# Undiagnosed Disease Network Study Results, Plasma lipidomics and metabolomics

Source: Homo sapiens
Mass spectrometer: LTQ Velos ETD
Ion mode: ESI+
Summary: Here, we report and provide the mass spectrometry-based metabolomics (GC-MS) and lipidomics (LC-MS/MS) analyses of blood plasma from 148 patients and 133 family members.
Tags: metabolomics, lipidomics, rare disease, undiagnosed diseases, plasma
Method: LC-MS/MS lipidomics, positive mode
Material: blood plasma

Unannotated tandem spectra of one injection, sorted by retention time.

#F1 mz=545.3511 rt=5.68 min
dominant, above 60% of base peak	527.3436; 273.2762
major, 25-60%	528.3973; 363.2572
minor, 5-25%	513.3222; 510.3640; 509.3452; 501.2690; 487.2622; 485.2282; 484.1341; 457.3198; 445.0751; 415.3064; 387.2294; 355.3070; 311.2419; 239.2180

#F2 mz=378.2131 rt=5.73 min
dominant, above 60% of base peak	361.1421; 360.2473; 99.0017
major, 25-60%	359.3140; 157.0446; 141.0833; 115.0602; 113.0466; 111.0681; 101.1111
minor, 5-25%	343.2114; 342.2759; 332.2674; 318.2360; 248.1864; 155.1038; 123.0367; 97.0898

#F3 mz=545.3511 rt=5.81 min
dominant, above 60% of base peak	545.3450
major, 25-60%	528.2426; 527.2555
minor, 5-25%	536.3571; 528.9966; 509.4953; 500.3982; 499.4390; 487.4034; 485.1331; 457.3439; 415.2854; 413.2261; 363.1815; 283.1653; 267.1167; 254.9573; 223.0883

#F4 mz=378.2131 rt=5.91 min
dominant, above 60% of base peak	361.1170; 360.2506
major, 25-60%	248.1089; 157.1271; 115.0180; 113.0652; 99.1230; 97.0829
minor, 5-25%	359.3006; 343.2675; 321.0000; 318.1039; 159.1441; 141.0630; 125.0960; 123.1402; 111.1010; 101.1145

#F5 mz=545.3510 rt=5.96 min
dominant, above 60% of base peak	527.3885
major, 25-60%	528.4348; 526.4171; 487.3799
minor, 5-25%	514.7886; 513.3637; 510.3659; 509.4621; 501.5179; 485.2789; 469.4024; 445.2200; 423.4265; 415.2935; 363.1248; 341.2986; 253.2327; 195.0944

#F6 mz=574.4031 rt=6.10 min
dominant, above 60% of base peak	481.0805
major, 25-60%	557.3832
minor, 5-25%	556.5892; 555.7386; 542.4083; 539.3246; 514.6249; 497.3200; 487.4155; 481.9979; 472.5000; 445.3190
trace, below 5%	554.4595; 511.3555; 467.2427; 453.3362; 398.6586; 195.1083

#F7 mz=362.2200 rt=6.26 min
dominant, above 60% of base peak	345.1561
major, 25-60%	344.3478
minor, 5-25%	343.3025; 327.1981; 317.0764; 302.1659; 299.0010; 181.1088; 157.0726; 132.0950; 123.0911; 115.1106; 113.0133; 111.0989; 101.1205; 99.0846; 97.0804
trace, below 5%	109.1207

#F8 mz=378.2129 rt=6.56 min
dominant, above 60% of base peak	361.1737; 360.3048
major, 25-60%	156.9981; 123.0649; 115.0766; 113.0611; 98.9731; 97.0111
minor, 5-25%	359.4103; 343.1620; 342.3531; 318.3033; 315.2428; 290.2184; 248.1943; 141.0665; 111.1431; 101.1246

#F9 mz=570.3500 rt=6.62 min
dominant, above 60% of base peak	551.3197
major, 25-60%	552.2800
minor, 5-25%	184.0522
trace, below 5%	553.3604; 186.0507; 185.0420

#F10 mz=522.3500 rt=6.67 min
dominant, above 60% of base peak	184.0738
major, 25-60%	186.0780; 185.0774
trace, below 5%	522.3480; 504.3377; 503.5009; 124.9997; 105.1101; 104.1069

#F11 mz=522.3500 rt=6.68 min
dominant, above 60% of base peak	504.3894; 184.1154
major, 25-60%	503.4289; 185.0818
minor, 5-25%	186.0835
trace, below 5%	505.2203; 502.3903; 125.0088

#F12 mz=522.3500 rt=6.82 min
dominant, above 60% of base peak	184.0740
major, 25-60%	185.0776; 104.1072
minor, 5-25%	522.3472; 504.3373; 186.0783; 105.1104
trace, below 5%	503.3337; 445.2631; 339.2808; 258.1118; 125.0002; 106.1108

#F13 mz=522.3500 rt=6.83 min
dominant, above 60% of base peak	504.3828
major, 25-60%	503.3911; 184.0703
minor, 5-25%	186.0727; 185.0517
trace, below 5%	502.3615

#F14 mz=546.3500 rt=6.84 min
dominant, above 60% of base peak	528.3799; 527.4034
major, 25-60%	529.3629; 184.0703
minor, 5-25%	526.5128; 185.0434
trace, below 5%	511.0690; 403.2162; 186.0767

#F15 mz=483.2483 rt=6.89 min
dominant, above 60% of base peak	483.2500
major, 25-60%	184.0740; 146.9823
minor, 5-25%	337.2750; 104.1072
trace, below 5%	465.3179; 464.3153; 439.2237; 405.2411; 359.2563; 299.2595; 258.1117; 185.0777; 176.9928; 124.9999; 105.1104; 95.0856

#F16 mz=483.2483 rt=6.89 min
dominant, above 60% of base peak	464.3918
major, 25-60%	465.3754; 184.0717
minor, 5-25%	359.3070; 337.3072; 146.9629; 104.1244
trace, below 5%	439.2693; 185.1599

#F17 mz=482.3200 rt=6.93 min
dominant, above 60% of base peak	464.3539
major, 25-60%	184.0768
minor, 5-25%	465.3702; 359.3046; 337.3200; 146.9950; 104.1192
trace, below 5%	463.4257; 439.3400

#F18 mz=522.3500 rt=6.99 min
dominant, above 60% of base peak	184.0738
major, 25-60%	522.3472; 186.0781; 185.0775; 104.1071
minor, 5-25%	504.3374; 105.1103
trace, below 5%	468.5396; 461.2064; 339.2794; 338.2807; 124.9999; 106.1108

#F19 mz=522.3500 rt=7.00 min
dominant, above 60% of base peak	504.4027
minor, 5-25%	503.4258; 186.0645; 185.0725; 184.0863
trace, below 5%	502.4272; 486.4485; 461.3080

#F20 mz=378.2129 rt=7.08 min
dominant, above 60% of base peak	361.2559; 360.3392
major, 25-60%	359.3452; 157.1389; 115.0802; 99.0799
minor, 5-25%	343.3143; 342.3997; 318.2329; 248.2599; 142.1609; 141.1445; 137.1651; 123.1398; 113.1231; 111.0785; 101.0513; 95.0549

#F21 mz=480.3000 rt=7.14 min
dominant, above 60% of base peak	462.3266
major, 25-60%	461.3736
minor, 5-25%	463.3624; 339.3083; 338.2882; 337.3415
trace, below 5%	460.3337; 420.2831; 419.4203; 418.3559; 417.2066; 391.3328

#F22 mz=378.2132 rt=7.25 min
dominant, above 60% of base peak	360.3348
major, 25-60%	361.2740; 157.1021; 115.1513
minor, 5-25%	359.3731; 343.2124; 332.2524; 318.2713; 248.2205; 155.1581; 141.0994; 125.1658; 123.0833; 113.0513; 111.0885; 101.1095; 97.0890; 95.1215

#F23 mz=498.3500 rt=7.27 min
dominant, above 60% of base peak	184.0739
major, 25-60%	186.0783; 185.0775
trace, below 5%	498.3482; 480.3365; 435.5350; 325.7547; 104.1074; 91.1289

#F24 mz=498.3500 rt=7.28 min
dominant, above 60% of base peak	480.3369; 479.3629; 184.0670
major, 25-60%	185.0367
minor, 5-25%	186.0312
trace, below 5%	481.1962; 478.3380; 439.2458; 125.0302

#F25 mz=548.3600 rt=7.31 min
dominant, above 60% of base peak	184.0739
major, 25-60%	548.3611; 185.0774; 104.1071
minor, 5-25%	530.3521; 186.0783; 105.1106
trace, below 5%	530.5327; 451.2104; 366.1132; 351.9877; 312.3340; 216.1189; 126.9949

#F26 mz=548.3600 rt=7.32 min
dominant, above 60% of base peak	530.3781; 529.3831
major, 25-60%	184.0615
minor, 5-25%	185.0535
trace, below 5%	531.3265; 528.5024; 186.0336

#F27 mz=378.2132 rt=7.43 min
dominant, above 60% of base peak	361.1942; 360.3195
major, 25-60%	157.0293; 115.0678; 113.0392; 99.0755
minor, 5-25%	359.1844; 343.2837; 322.1327; 318.2952; 248.1273; 195.1461; 141.1052; 125.1133; 123.0717; 111.0862; 101.0136; 97.1312

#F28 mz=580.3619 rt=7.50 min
dominant, above 60% of base peak	184.0403
trace, below 5%	572.0345; 563.4124; 562.4179; 561.4503; 545.3662; 522.4065; 521.3192; 520.3623; 355.1548; 124.9427

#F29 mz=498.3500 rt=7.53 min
dominant, above 60% of base peak	184.0739
major, 25-60%	185.0775; 104.1071
minor, 5-25%	498.3473; 480.3362; 186.0782; 105.1103
trace, below 5%	479.3331; 315.2814; 314.2784; 259.1153; 258.1118; 125.0001; 106.1107

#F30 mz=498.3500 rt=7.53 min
dominant, above 60% of base peak	479.3688
minor, 5-25%	480.2881; 185.0695; 184.0884; 104.1150
trace, below 5%	478.7313; 186.0418; 105.1058

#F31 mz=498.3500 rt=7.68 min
dominant, above 60% of base peak	184.0738
major, 25-60%	498.3470; 186.0782; 185.0775; 104.1070
minor, 5-25%	480.3369; 105.1104
trace, below 5%	479.3359; 315.2804; 314.2816; 125.0005; 106.1107

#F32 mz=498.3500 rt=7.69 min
dominant, above 60% of base peak	480.3968; 479.4229
major, 25-60%	184.0578
minor, 5-25%	186.0742; 185.0840; 104.1127
trace, below 5%	478.3889; 105.1364

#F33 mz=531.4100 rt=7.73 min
dominant, above 60% of base peak	184.0739
major, 25-60%	531.4044; 185.0775; 104.1071
minor, 5-25%	513.3965; 512.3934; 186.0782; 105.1103
trace, below 5%	348.3400; 258.1100; 106.1108

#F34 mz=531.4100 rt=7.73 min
dominant, above 60% of base peak	512.4685
major, 25-60%	513.4418; 184.0457
minor, 5-25%	531.4031; 185.0514
trace, below 5%	511.5837; 186.0401

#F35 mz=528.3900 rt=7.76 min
dominant, above 60% of base peak	184.0737
major, 25-60%	528.3943; 104.1070
minor, 5-25%	510.3835
trace, below 5%	345.3289; 258.1107

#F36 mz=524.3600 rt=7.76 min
dominant, above 60% of base peak	184.0738
major, 25-60%	185.0774; 104.1071
minor, 5-25%	524.3632; 506.3525; 186.0780; 105.1103
trace, below 5%	505.3491; 341.2966; 340.2920; 125.0000

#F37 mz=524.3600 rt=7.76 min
dominant, above 60% of base peak	506.4025; 505.4224
major, 25-60%	184.1009
minor, 5-25%	504.7821; 185.0594
trace, below 5%	186.0803

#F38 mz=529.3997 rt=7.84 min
dominant, above 60% of base peak	512.3985
major, 25-60%	511.4254; 184.0609
minor, 5-25%	185.0639

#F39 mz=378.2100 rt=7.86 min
dominant, above 60% of base peak	361.1558; 360.2428; 195.1917; 99.0064
major, 25-60%	248.1208; 196.1003; 157.0079; 115.0289; 113.0620; 97.0465
minor, 5-25%	359.2564; 343.2768; 318.1736; 171.1419; 141.1548; 133.1540; 123.0939; 111.0724

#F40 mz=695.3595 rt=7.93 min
dominant, above 60% of base peak	686.5705
major, 25-60%	565.0670
minor, 5-25%	677.7042; 677.0965; 657.3118; 637.3892; 635.3924; 619.5380; 607.5162; 592.3804; 591.3701; 535.3411; 491.4533; 451.2480; 421.4036; 409.2680; 351.2497; 311.3708

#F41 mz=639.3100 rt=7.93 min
dominant, above 60% of base peak	583.2501
major, 25-60%	582.2471; 527.1874
minor, 5-25%	639.3126; 526.1848; 395.0928; 394.0900; 393.0867
trace, below 5%	581.2443; 525.1812; 471.1244; 470.1219; 339.0297; 338.0281; 337.0240; 239.0478; 147.1166

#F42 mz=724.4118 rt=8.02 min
dominant, above 60% of base peak	707.5127; 706.5374
major, 25-60%	705.6848; 693.6920; 689.6774; 664.5518; 663.4514; 594.4388
minor, 5-25%	715.7001; 679.5402; 666.5913; 665.4401; 638.4044; 637.4556; 636.4332; 592.4088; 574.4933; 551.3738

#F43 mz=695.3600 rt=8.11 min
dominant, above 60% of base peak	677.5125; 184.0685
major, 25-60%	678.4647; 637.4606; 635.4485; 621.2361; 607.3791; 565.4419; 523.3492
minor, 5-25%	676.5842; 634.3328; 507.3427; 451.2300; 449.1842; 421.2310; 381.2376; 365.2375; 307.1871

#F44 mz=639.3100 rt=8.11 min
dominant, above 60% of base peak	583.2505
major, 25-60%	527.1878
minor, 5-25%	639.3132; 582.2471; 526.1854; 395.0922; 394.0906; 393.0865
trace, below 5%	526.3302; 525.1735; 471.1266; 470.1228; 339.0288; 338.0273; 337.0241; 283.2641; 239.0489; 184.0742

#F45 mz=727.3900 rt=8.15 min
dominant, above 60% of base peak	669.3330
major, 25-60%	727.3864; 670.3382; 613.2711
minor, 5-25%	614.2741; 557.2066; 369.1833
trace, below 5%	671.3426; 558.2145; 370.1887; 313.1201; 237.1095; 195.1013; 184.0746; 123.0422

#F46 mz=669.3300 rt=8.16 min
dominant, above 60% of base peak	669.3353; 613.2728; 369.1845
major, 25-60%	614.2759; 557.2100
minor, 5-25%	558.2125; 370.1882; 313.1219; 283.1112; 181.0271
trace, below 5%	615.2809; 501.1470; 383.2005; 353.1898; 339.1741; 314.1254; 245.0952; 227.0483

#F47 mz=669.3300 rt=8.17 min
dominant, above 60% of base peak	613.6070
minor, 5-25%	612.9550; 557.4443; 369.8491
trace, below 5%	558.4525; 369.0157

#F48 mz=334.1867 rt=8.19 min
dominant, above 60% of base peak	317.1336; 316.1834
minor, 5-25%	299.2451; 271.2043; 257.1867; 215.1822; 204.1564; 187.0140; 171.0676; 169.1783; 167.1900; 157.1851; 141.0537; 123.1317; 115.1201; 113.0770; 109.1234; 101.1021

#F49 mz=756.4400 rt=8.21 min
dominant, above 60% of base peak	669.3331
major, 25-60%	613.2699
minor, 5-25%	756.4393; 670.3401; 557.2149; 369.1834; 184.0735; 133.0861
trace, below 5%	643.1759; 634.7172; 624.3746; 614.2764; 547.7754; 235.7321; 177.1152; 175.0957; 159.0996; 109.9974

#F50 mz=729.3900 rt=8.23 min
dominant, above 60% of base peak	671.3408
major, 25-60%	670.3361; 615.2767
minor, 5-25%	729.3914; 614.2761; 369.1824
trace, below 5%	638.7178; 629.9524; 581.5358; 577.4968; 530.1795; 508.5960; 473.3366; 394.1347; 289.2310; 287.1436; 144.8601; 139.8463

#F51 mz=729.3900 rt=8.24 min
dominant, above 60% of base peak	671.4411
major, 25-60%	670.4658
trace, below 5%	711.7587; 710.9231; 669.4894; 601.4341; 365.1106

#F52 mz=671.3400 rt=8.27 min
dominant, above 60% of base peak	671.3401; 615.2773; 614.2738
major, 25-60%	558.2113; 370.1872; 369.1835
minor, 5-25%	613.2692; 559.2139; 557.2087; 371.1896; 314.1244; 313.1211; 181.0265
trace, below 5%	315.1271; 284.1136; 283.1104; 246.0977; 245.0944

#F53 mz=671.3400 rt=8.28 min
dominant, above 60% of base peak	614.4403
major, 25-60%	615.2649
minor, 5-25%	613.6831; 558.2534; 370.2158
trace, below 5%	615.9513; 559.2378; 557.2621; 371.2636; 369.2443

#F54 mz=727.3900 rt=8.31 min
dominant, above 60% of base peak	669.3329
major, 25-60%	727.3859; 613.2715
minor, 5-25%	369.1841
trace, below 5%	707.7752; 674.4035; 445.9753; 429.2855; 334.9760; 330.6610; 318.0286; 97.8877

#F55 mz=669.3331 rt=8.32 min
dominant, above 60% of base peak	613.2709; 369.1835
major, 25-60%	669.3333; 557.2083; 313.1208
minor, 5-25%	283.1103; 245.0945; 181.0265
trace, below 5%	501.1454; 383.1991; 353.1887; 339.1732; 297.1265; 257.0582; 241.0629; 231.0787; 227.0476; 189.0317

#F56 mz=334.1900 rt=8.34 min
dominant, above 60% of base peak	115.0757; 99.0439; 97.0647
major, 25-60%	215.1283; 169.0864; 131.0703; 123.0804; 113.0595; 101.0597
minor, 5-25%	317.1183; 316.2419; 316.1933; 213.0727; 157.0852; 134.1515; 125.0596; 111.0816; 109.0647

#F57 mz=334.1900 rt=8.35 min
dominant, above 60% of base peak	317.2413
major, 25-60%	316.2534; 298.9709; 171.1345; 169.1243; 113.0850; 101.0551
minor, 5-25%	274.2266; 271.0919; 215.1398; 167.0488; 157.1570; 149.0446; 131.1674; 123.0989; 115.0960; 99.1084; 97.1163

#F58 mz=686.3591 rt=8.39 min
dominant, above 60% of base peak	184.0739
minor, 5-25%	177.1126; 133.0864
trace, below 5%	647.9192; 627.3275; 388.8690; 353.1270; 255.8139; 255.2306; 230.8382; 195.0996; 193.0855; 123.0412; 117.0926; 113.9523; 113.8446; 104.1065

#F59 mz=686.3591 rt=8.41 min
dominant, above 60% of base peak	669.4896
minor, 5-25%	668.4246; 651.5331; 627.4506; 626.3677; 184.0350
trace, below 5%	677.8312; 667.4629; 650.7180; 633.4755; 628.4258; 625.4714; 598.3382; 473.3539; 468.2055; 459.3908; 431.1146; 357.1740

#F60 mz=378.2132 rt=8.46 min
dominant, above 60% of base peak	319.2523
major, 25-60%	361.2109; 360.2948
minor, 5-25%	359.2710; 343.2815; 333.1772; 320.3001; 247.9923; 195.0989; 157.0748; 151.1433; 141.1333; 123.1599; 115.1555; 113.0542; 101.0227; 99.0743; 97.1360
